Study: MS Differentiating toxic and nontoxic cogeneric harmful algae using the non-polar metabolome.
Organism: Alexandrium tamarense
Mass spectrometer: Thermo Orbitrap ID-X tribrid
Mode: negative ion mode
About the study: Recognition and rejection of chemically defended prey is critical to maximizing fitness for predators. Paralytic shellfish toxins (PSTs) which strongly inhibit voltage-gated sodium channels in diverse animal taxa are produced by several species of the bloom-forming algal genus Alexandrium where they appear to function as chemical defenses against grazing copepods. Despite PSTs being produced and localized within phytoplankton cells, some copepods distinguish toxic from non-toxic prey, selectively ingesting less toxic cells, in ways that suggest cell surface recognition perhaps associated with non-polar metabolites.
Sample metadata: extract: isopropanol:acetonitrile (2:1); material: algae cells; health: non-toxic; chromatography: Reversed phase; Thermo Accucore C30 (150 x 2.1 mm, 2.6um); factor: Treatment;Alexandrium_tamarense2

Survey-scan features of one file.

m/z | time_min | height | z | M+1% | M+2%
724.503 | 6.45 | 1.2e5 | - | - | -
293.176 | 6.45 | 5.1e5 | - | - | -
927.469 | 6.45 | 4.2e5 | 1 | 76 | 38
1407.878 | 6.45 | 4.1e5 | 1 | 73 | 39
722.594 | 6.45 | 4.0e5 | 1 | 58 | -
823.646 | 6.45 | 2.3e5 | 1 | 41 | -
1307.847 | 6.45 | 2.1e5 | 1 | 81 | -
877.684 | 6.45 | 1.9e5 | - | - | -
1027.666 | 6.45 | 1.5e5 | 1 | 58 | -
497.025 | 6.45 | 1.3e5 | - | - | -
677.645 | 6.45 | 1.3e5 | - | - | -
567.499 | 6.45 | 1.3e5 | - | - | -
1075.713 | 6.46 | 6.4e5 | 1 | 78 | 34
1236.021 | 6.46 | 4.5e5 | 1 | 69 | 35
613.505 | 6.46 | 3.9e5 | 1 | 40 | -
1047.715 | 6.46 | 2.9e5 | 1 | 61 | -
973.666 | 6.46 | 2.9e5 | 1 | 55 | -
1520.104 | 6.46 | 2.7e5 | 1 | 99 | 66
1607.097 | 6.46 | 1.5e5 | 1 | 53 | -
849.661 | 6.46 | 1.4e5 | - | - | -
719.583 | 6.47 | 7.6e5 | 1 | 38 | 15
901.693 | 6.47 | 5.8e5 | 1 | 70 | 26
1001.506 | 6.47 | 5.1e5 | 1 | 69 | 39
1262.019 | 6.47 | 3.4e5 | 1 | 65 | 31
1127.742 | 6.47 | 1.5e5 | 1 | 58 | -
761.703 | 6.47 | 1.2e5 | - | - | -
705.677 | 6.48 | 2.9e5 | - | - | -
745.599 | 6.48 | 2.5e5 | 1 | 50 | -
543.504 | 6.48 | 2.2e5 | - | - | -
945.704 | 6.48 | 1.9e5 | - | - | -
1149.729 | 6.48 | 1.8e5 | 1 | 46 | -
944.692 | 6.48 | 1.7e5 | - | - | -
173.435 | 6.48 | 1.6e5 | - | - | -
765.589 | 6.48 | 1.5e5 | - | - | -
1070.761 | 6.48 | 1.3e5 | - | - | -
1208.028 | 6.48 | 1.3e5 | 1 | 86 | -
917.673 | 6.48 | 1.2e5 | 1 | 58 | -
248.961 | 6.49 | 4.5e5 | - | - | -
751.515 | 6.49 | 3.8e5 | 1 | 47 | -
1288.036 | 6.49 | 3.5e5 | 1 | 98 | 42
